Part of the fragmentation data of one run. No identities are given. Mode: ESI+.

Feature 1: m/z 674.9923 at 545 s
674.997:1000
673.458:514
673.280:112
672.534:252
671.959:160
671.526:131
671.452:569
670.958:83
642.402:128
623.402:115
425.372:105
423.350:89
401.986:80
391.235:96
348.153:83
332.201:99
327.180:80
310.270:99
267.216:77
235.129:105
234.150:115
233.173:153
216.053:77
214.042:89
209.088:77
137.108:83
117.106:89
117.091:134

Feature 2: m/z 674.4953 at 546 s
674.496:1000
672.785:138
672.515:185
672.474:100
672.015:114
671.968:144
671.928:161
671.537:138
671.454:290
670.945:425
670.525:97
665.020:85
507.427:79
392.258:106
391.247:185
351.304:79
332.234:76
282.273:79
264.165:100
253.152:97
227.128:88
213.117:94
196.071:73
181.083:73
154.118:97
145.102:94
109.100:97
108.087:79

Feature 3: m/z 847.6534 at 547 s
847.646:1000
846.077:85
846.035:88
845.629:369
845.585:161
845.381:62
845.043:95
844.681:49
844.622:60
844.552:221
844.059:58
843.553:164
794.545:62
787.002:55
772.843:51
745.110:65
739.659:78
704.536:53
422.247:57
261.137:51
221.133:58
216.135:57
215.125:125
170.919:55
167.145:71
93.072:69
92.055:57
83.089:58

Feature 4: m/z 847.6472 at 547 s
847.643:1000
846.079:120
845.629:182
845.574:211
844.717:63
844.624:95
844.590:75
844.038:106
843.618:63
843.541:138
833.611:61
827.542:47
825.576:54
815.552:61
812.528:64
727.515:61
696.355:45
542.478:63
467.292:59
417.250:54
396.920:47
326.266:55
317.215:54
255.238:54
222.142:54
213.112:50
189.127:66
173.079:47

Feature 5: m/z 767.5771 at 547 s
767.576:1000
765.992:111
765.611:103
765.537:165
765.493:197
765.098:85
764.968:113
764.610:113
764.506:75
760.346:56
740.471:60
720.535:90
574.433:64
487.322:66
483.265:58
459.254:62
445.286:60
392.308:56
362.708:70
341.202:73
309.277:111
308.791:92
285.273:53
133.102:56
125.096:62
99.114:68
85.102:75
77.032:58

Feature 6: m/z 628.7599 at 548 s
628.762:1000
626.925:348
626.431:297
626.304:139
625.035:132
623.677:106
561.038:125
443.375:92
439.197:92
394.971:99
374.229:95
331.223:110
323.181:88
319.181:95
315.191:136
261.140:88
245.228:95
236.174:95
217.117:136
217.092:103
216.143:84
210.124:114
184.887:95
170.109:99
163.110:95
137.105:99
117.090:114
83.081:84

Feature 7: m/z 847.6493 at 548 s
847.648:1000
846.078:56
846.037:64
845.640:210
845.586:92
845.055:51
844.602:86
844.554:157
844.048:107
843.604:56
843.544:110
827.546:51
817.502:51
794.498:57
778.521:54
760.495:49
759.506:52
593.383:51
359.194:54
351.243:51
313.296:67
311.294:73
310.282:97
241.195:49
236.159:54
202.124:78
135.100:68
133.092:60

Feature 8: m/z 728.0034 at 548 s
728.003:1000
726.482:462
726.446:448
726.027:524
725.595:276
725.538:787
725.493:379
725.005:372
724.744:310
724.530:214
708.563:193
694.370:338
664.075:214
630.612:228
559.569:207
493.257:193
448.359:235
309.284:421
249.066:186
183.232:200
177.111:345
149.024:193
140.081:200
125.074:207
118.090:193
115.076:200
99.080:221
89.028:186

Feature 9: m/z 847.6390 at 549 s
847.648:1000
846.066:143
845.628:229
845.534:74
845.041:56
844.640:87
844.545:80
844.202:48
843.603:83
788.682:41
779.934:50
607.371:45
587.374:41
561.885:66
511.219:80
483.292:47
444.335:51
341.180:48
325.272:45
321.249:48
311.289:95
309.274:63
304.111:45
278.079:44
149.136:44
117.064:47
115.083:41
89.060:68

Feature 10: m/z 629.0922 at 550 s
629.097:1000
627.518:94
627.422:196
627.383:117
626.927:94
626.890:88
626.406:307
626.319:73
620.345:120
619.423:99
613.470:70
607.552:143
581.385:108
480.994:67
352.324:67
309.294:149
301.310:73
297.104:82
275.116:79
251.094:91
247.828:85
230.112:73
224.172:94
190.896:117
177.093:99
175.135:187
139.074:67
113.122:91

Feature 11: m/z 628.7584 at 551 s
628.762:1000
626.943:144
626.897:70
626.514:79
626.442:116
626.411:70
626.142:101
625.471:141
625.427:135
608.256:90
467.819:93
398.368:84
371.216:73
298.272:73
293.205:82
277.143:68
274.190:79
247.829:158
216.934:76
213.100:93
202.045:96
190.899:158
175.129:101
143.030:76
137.107:68
108.084:84
99.083:65
87.048:70

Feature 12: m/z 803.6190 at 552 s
803.619:1000
801.597:604
801.547:243
800.516:156
799.983:76
784.583:80
728.488:57
699.884:50
680.797:73
633.456:62
503.403:57
475.288:55
367.271:51
322.717:87
311.288:98
309.282:140
296.230:60
293.208:53
287.701:50
273.862:60
263.192:64
253.848:57
245.214:55
206.139:53
170.106:50
157.117:57
157.101:76
99.079:89

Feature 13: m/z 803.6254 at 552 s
803.621:1000
802.031:78
801.598:163
801.536:97
800.651:33
800.575:42
800.517:43
799.578:55
799.539:63
737.511:66
728.022:36
635.468:36
501.379:44
429.270:42
423.753:37
353.132:34
330.250:36
317.932:37
312.311:34
311.294:62
307.268:40
247.839:54
215.125:42
208.134:34
199.117:39
159.136:39
137.110:42
87.044:36

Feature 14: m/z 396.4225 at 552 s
396.422:1000
380.225:61
379.299:53
345.243:73
341.307:56
309.176:78
285.134:64
284.300:61
280.122:45
275.268:98
269.225:73
269.153:70
256.268:64
255.211:98
243.215:45
224.095:56
213.167:56
199.142:50
193.119:67
167.048:73
135.116:61
131.087:70
121.057:70
116.971:59
93.070:73

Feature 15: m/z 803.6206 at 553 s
803.621:1000
802.016:31
801.861:29
801.599:151
801.543:75
801.489:28
801.188:30
801.089:62
801.021:70
800.609:36
800.523:102
800.037:30
799.569:64
733.478:30
724.462:29
722.980:32
639.344:32
563.407:28
545.363:38
461.264:41
390.001:35
313.723:28
311.292:63
309.306:49
309.281:40
283.942:29
233.176:39
177.106:28

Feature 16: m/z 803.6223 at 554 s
803.618:1000
802.050:44
801.896:53
801.606:166
800.992:33
800.605:27
800.529:65
800.045:25
799.586:45
785.449:25
737.491:30
661.790:25
657.386:28
532.010:30
465.068:24
447.305:25
394.276:38
393.254:37
337.233:30
337.157:27
325.274:26
311.296:37
291.223:25
241.189:27
215.135:30
189.063:24
175.134:51
109.104:35

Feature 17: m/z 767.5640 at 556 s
765.999:690
765.601:634
765.519:775
765.427:549
765.351:507
765.034:1000
763.559:366
759.994:423
738.574:521
699.432:352
687.970:408
687.340:366
536.103:380
484.378:690
471.313:380
465.330:423
435.405:366
369.138:380
363.183:408
351.207:535
341.277:380
309.282:394
274.131:451
209.098:366
175.206:423
143.106:380
117.093:592
109.102:380

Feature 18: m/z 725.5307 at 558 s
725.532:1000
723.987:357
723.562:300
723.504:117
722.559:110
722.486:177
721.475:97
674.672:93
638.361:83
551.312:127
512.999:93
471.283:90
445.324:97
442.887:97
403.761:100
373.005:90
344.347:83
311.295:90
309.294:170
291.123:107
264.930:93
215.143:93
177.126:100
166.125:93
147.081:113
118.102:103
117.099:100
79.052:93

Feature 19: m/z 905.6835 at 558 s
905.690:1000
904.159:77
903.676:165
902.760:77
902.098:151
901.902:77
901.601:119
849.796:65
846.222:65
845.950:65
826.061:72
823.542:67
818.237:72
817.288:70
738.511:84
737.494:74
674.419:67
611.778:72
600.427:74
529.265:72
514.405:91
343.205:65
309.278:65
291.224:67
280.234:74
233.174:67
201.108:70
132.071:84

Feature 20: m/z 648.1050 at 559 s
648.107:1000
646.455:133
646.186:92
645.510:163
644.531:92
631.636:82
626.734:126
604.406:92
595.399:82
563.451:126
506.329:105
477.015:82
476.396:82
467.307:92
465.348:95
394.789:95
393.209:119
379.210:85
369.176:78
368.157:119
267.174:112
226.108:82
185.124:82
155.086:95
143.015:112
138.136:78
127.150:143
101.093:95

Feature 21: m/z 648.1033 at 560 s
648.102:1000
645.985:62
645.934:49
645.464:209
645.424:92
645.104:51
644.729:64
644.456:138
637.962:53
618.590:90
612.189:57
525.347:51
493.255:57
488.300:66
481.255:47
357.777:47
349.894:51
336.311:53
317.201:60
299.265:49
253.068:74
246.229:66
223.127:49
203.175:51
191.019:51
173.150:55
143.107:57
122.031:60

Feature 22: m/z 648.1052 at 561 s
648.103:1000
646.463:65
646.443:53
646.372:74
645.508:95
645.465:174
645.426:86
645.352:90
644.456:43
505.046:52
389.280:55
384.326:43
370.325:76
283.284:52
283.167:53
273.185:78
247.828:50
215.135:60
197.077:71
186.128:103
137.062:47
123.043:59
120.979:47
117.095:48
83.085:57
81.028:45

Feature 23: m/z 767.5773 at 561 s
767.580:1000
765.598:122
765.551:83
765.025:100
764.533:162
764.000:51
763.034:53
759.299:51
755.554:55
745.248:64
737.488:66
724.502:62
722.944:70
719.494:60
693.460:51
665.445:66
658.951:62
596.332:73
327.242:58
325.278:51
311.298:64
310.281:60
306.178:58
187.147:51
151.099:68
117.092:81
115.056:53
102.101:60

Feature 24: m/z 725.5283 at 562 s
725.532:1000
723.979:164
723.548:319
723.042:225
722.609:136
609.750:155
489.287:127
453.554:178
445.263:122
444.317:113
411.236:141
410.279:174
387.226:150
306.196:169
305.113:150
296.225:141
265.101:117
254.272:113
241.184:122
233.227:160
233.178:141
223.110:122
170.198:113
135.110:136
125.128:122
123.040:127
107.086:122
89.045:155

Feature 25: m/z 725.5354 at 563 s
725.532:1000
723.989:198
723.584:157
723.521:249
723.488:177
723.428:83
723.078:115
722.506:151
686.423:80
644.447:80
637.384:80
502.916:109
429.289:89
407.178:92
395.030:104
379.334:80
349.106:86
324.856:80
316.698:95
311.225:89
307.273:89
292.195:89
249.064:92
190.904:109
175.135:86
171.100:95
169.190:95
127.113:104

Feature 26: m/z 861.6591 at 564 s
861.659:1000
859.651:188
859.537:58
859.345:39
858.666:41
857.953:43
857.629:54
857.568:76
847.033:43
815.053:32
812.090:36
803.557:87
803.223:41
802.883:39
799.681:41
783.540:36
782.549:51
780.011:33
777.105:32
736.496:43
651.429:39
643.736:39
545.416:32
312.295:47
283.269:42
247.829:49
227.022:34
125.092:32

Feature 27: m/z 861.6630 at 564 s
861.666:1000
859.665:69
859.608:50
858.764:50
858.565:79
858.072:32
857.567:77
803.842:33
803.550:57
802.887:71
781.511:32
774.768:30
767.992:37
753.517:37
734.453:40
619.380:33
585.448:38
471.293:30
436.189:29
399.323:39
321.165:30
309.275:28
299.297:28
289.178:33
255.159:37
211.089:38
177.104:30
153.091:31

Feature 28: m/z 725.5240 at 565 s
723.539:696
723.479:1000
723.418:711
722.478:725
692.471:464
691.106:435
685.429:493
685.392:362
666.763:565
638.721:435
637.468:536
554.874:362
501.233:420
457.255:391
391.278:420
361.115:406
351.736:449
337.320:362
323.166:377
314.218:391
295.076:406
292.875:420
291.228:536
279.997:377
152.092:348
145.104:391
111.078:377
108.085:406

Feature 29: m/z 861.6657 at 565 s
861.664:1000
859.658:65
859.579:122
859.452:48
858.569:37
858.175:56
858.079:32
857.641:39
857.581:46
857.454:38
835.550:36
809.194:40
804.518:33
803.524:49
803.281:35
803.237:77
781.514:53
779.530:66
778.504:32
776.480:38
692.930:36
691.452:40
666.960:36
307.241:37
299.181:36
257.164:32
223.178:46
185.118:36

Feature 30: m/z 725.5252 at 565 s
725.531:1000
724.009:125
723.545:203
723.487:345
723.082:90
722.656:67
721.527:61
668.453:78
663.464:70
612.417:93
598.469:75
539.417:87
505.350:72
484.224:107
440.220:72
427.260:61
412.373:125
411.329:110
211.119:61
206.143:72
189.007:58
183.208:64
175.133:87
159.101:75
127.087:72
124.080:67
99.043:84
81.072:64

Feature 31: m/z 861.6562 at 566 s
861.663:1000
859.637:137
858.562:98
858.207:51
857.577:111
842.836:54
842.091:46
840.685:49
783.543:42
780.481:42
779.523:46
757.450:44
737.514:44
711.797:52
616.414:41
511.026:42
393.814:56
360.253:46
309.283:41
289.110:41
257.238:54
247.167:54
233.176:90
194.891:41
151.093:44
127.153:49
117.092:74
99.043:46

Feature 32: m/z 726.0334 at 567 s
726.028:1000
724.506:117
724.245:77
724.023:87
723.961:66
723.504:242
723.444:66
723.050:106
722.552:77
722.502:63
706.503:94
703.472:63
564.535:94
554.866:77
495.273:85
487.322:77
485.305:70
453.280:63
422.788:75
412.361:59
391.245:73
355.286:66
313.218:73
312.313:61
297.132:61
297.020:89
159.134:94
129.053:61

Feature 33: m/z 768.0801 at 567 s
768.080:1000
766.521:115
765.576:100
765.538:117
764.739:72
764.587:124
764.522:111
757.429:54
755.086:59
752.592:106
739.520:61
733.549:56
716.011:61
704.474:65
686.898:63
654.467:52
650.386:63
567.391:52
485.278:63
467.382:59
411.365:106
317.977:52
309.274:150
305.144:72
221.119:52
186.885:59

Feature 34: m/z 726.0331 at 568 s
726.032:1000
724.487:252
724.300:170
724.262:181
723.592:160
723.492:365
722.660:117
720.695:106
718.754:110
686.448:110
663.466:99
604.542:96
586.454:113
545.363:92
532.344:103
493.671:99
476.331:113
469.291:145
428.229:99
375.141:124
303.182:89
293.207:96
227.233:96
211.089:138
190.901:167
133.088:99
117.093:316
109.105:103

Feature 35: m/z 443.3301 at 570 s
443.336:1000
441.311:118
441.272:73
441.201:59
441.172:59
433.761:66
425.239:62
423.365:80
401.299:59
359.158:66
271.171:62
269.141:76
261.179:83
238.123:66
232.156:73
227.122:59
222.118:66
197.072:66
194.084:104
192.199:104
164.072:69
149.096:97
127.111:56
125.136:90
123.040:62
107.965:80

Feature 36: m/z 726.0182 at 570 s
726.026:1000
724.497:400
724.245:306
724.062:113
723.992:162
723.926:66
723.628:75
723.559:144
723.474:87
722.981:96
722.626:64
722.471:92
694.562:89
667.826:66
666.766:125
439.148:64
400.991:64
399.203:71
357.779:66
318.902:68
312.889:61
309.278:113
309.006:59
307.264:59
299.276:71
218.135:64
123.119:73
117.093:64

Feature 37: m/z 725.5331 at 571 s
725.525:1000
723.984:118
723.530:155
723.494:98
723.021:102
722.436:50
721.985:62
701.447:50
686.449:50
667.789:76
667.133:68
664.444:48
641.917:78
557.203:54
453.323:52
437.809:86
411.331:50
383.277:48
357.343:54
311.142:70
293.313:74
222.906:70
183.065:48
175.129:68
163.072:46
117.090:122
81.031:48
81.015:74

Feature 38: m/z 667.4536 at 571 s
667.453:1000
665.586:115
665.462:98
665.314:58
663.935:53
642.661:66
625.554:66
614.905:51
597.058:58
596.432:47
563.931:53
497.380:51
495.268:62
442.330:66
428.291:55
409.383:51
380.742:53
353.263:86
306.207:73
299.107:49
263.145:56
227.804:60
167.094:53
159.159:49
117.095:83
108.087:47
101.100:56
81.030:60

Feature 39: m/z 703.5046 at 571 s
703.512:1000
701.525:163
701.115:89
699.967:92
697.482:77
696.853:107
540.846:68
499.279:83
486.282:68
466.829:98
429.274:83
419.355:68
407.277:71
387.213:74
371.742:109
365.190:68
323.293:104
310.325:71
245.093:71
183.136:71
175.124:74
170.008:74
159.135:74
123.047:80
117.092:163
115.963:77
115.077:104
85.101:101

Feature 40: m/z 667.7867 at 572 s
667.787:1000
666.194:43
665.957:43
665.566:94
665.434:94
657.511:54
639.857:35
608.172:35
501.227:41
484.280:37
385.228:47
355.182:41
354.803:35
342.223:37
328.997:55
313.728:39
267.173:39
265.261:46
244.179:66
243.186:46
233.175:47
217.153:39
210.121:39
184.118:41
175.134:50
137.105:37
103.076:43

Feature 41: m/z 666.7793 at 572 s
664.467:1000
663.973:421
663.508:772
663.468:561
653.449:404
612.411:404
608.394:474
607.431:631
607.383:509
564.989:631
551.324:561
521.559:421
497.327:737
467.807:421
465.333:526
464.267:421
447.246:439
440.192:439
389.265:456
383.731:509
311.298:404
204.094:509
195.102:544
169.086:456
166.049:631
165.094:474
117.094:965

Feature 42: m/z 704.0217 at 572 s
702.504:671
701.684:428
701.471:871
701.423:814
701.375:400
701.013:472
696.198:357
570.664:486
554.366:386
551.319:457
541.420:400
438.779:400
369.353:486
368.155:343
367.210:443
365.215:371
361.204:357
319.197:472
291.215:357
286.133:386
278.225:357
199.132:329
175.129:329
149.127:457
117.091:400
117.080:343
99.067:386
85.101:1000

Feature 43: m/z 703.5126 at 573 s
703.510:1000
701.959:115
701.492:127
701.387:120
700.995:100
699.585:65
670.233:73
438.287:62
400.218:65
338.215:132
325.274:68
311.297:60
309.286:105
305.866:93
296.131:62
294.230:78
285.004:65
267.119:65
213.142:75
211.097:65
199.101:93
197.117:62
186.129:137
181.120:60
162.904:73
123.042:60
101.072:112
81.030:78

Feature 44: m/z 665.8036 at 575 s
663.465:1000
663.369:245
662.767:196
662.516:251
650.562:215
648.626:172
644.865:178
621.427:221
614.445:215
525.361:221
505.335:227
500.245:172
497.220:166
439.747:172
439.213:221
423.180:190
411.225:166
400.770:221
286.887:251
264.174:215
247.826:374
217.106:251
213.179:227
206.135:166
202.109:209
186.126:227
157.092:178
99.080:178

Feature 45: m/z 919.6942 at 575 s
919.703:1000
918.123:60
917.674:130
917.621:100
916.571:82
915.636:84
906.599:64
853.598:89
843.112:58
840.047:111
839.100:69
809.563:62
795.008:71
789.978:203
763.518:51
715.504:51
702.416:66
692.091:77
583.607:55
567.055:62
535.742:53
450.198:53
433.922:53
336.180:62
268.096:55
246.910:60
149.132:51
99.084:62

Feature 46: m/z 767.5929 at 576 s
766.025:552
765.603:478
765.532:1000
765.114:418
765.018:716
764.198:463
757.592:627
756.521:522
751.003:552
706.736:418
692.393:373
684.063:403
683.958:448
683.319:388
659.962:358
639.625:448
548.895:373
488.331:358
417.761:388
399.204:358
313.302:373
283.157:358
217.107:492
210.975:343
200.086:448
195.114:478
158.121:343
82.944:492

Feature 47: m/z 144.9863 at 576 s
131.962:894
121.965:1000

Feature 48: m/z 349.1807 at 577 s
349.186:1000
347.181:103
326.904:56
313.219:39
309.858:39
293.178:52
289.284:54
275.170:37
253.144:49
235.096:47
233.016:37
193.121:43
173.056:41
149.104:70
132.079:49

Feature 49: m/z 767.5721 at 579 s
767.574:1000
765.581:184
765.489:110
765.098:186
765.015:53
764.113:74
763.838:87
763.602:90
756.820:92
713.818:55
653.759:62
596.474:53
462.405:60
401.288:60
393.237:67
343.664:62
331.242:117
328.242:60
325.163:55
313.217:76
292.235:60
291.230:55
272.166:62
127.151:80
117.092:76
115.079:67
113.137:57
111.083:64

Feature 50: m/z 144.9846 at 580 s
133.960:101
131.961:763
121.967:1000
115.965:46
86.059:44

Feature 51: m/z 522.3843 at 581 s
522.381:1000
520.282:66
519.347:219
503.474:72
471.123:61
459.173:58
446.297:58
409.215:69
393.191:52
352.175:61
335.225:86
331.171:63
330.919:52
297.174:72
297.097:78
294.043:61
281.092:58
251.127:61
237.108:52
210.886:61
190.906:98
149.053:61
117.959:52
115.967:55
114.062:86
91.052:66
85.102:69
80.949:75
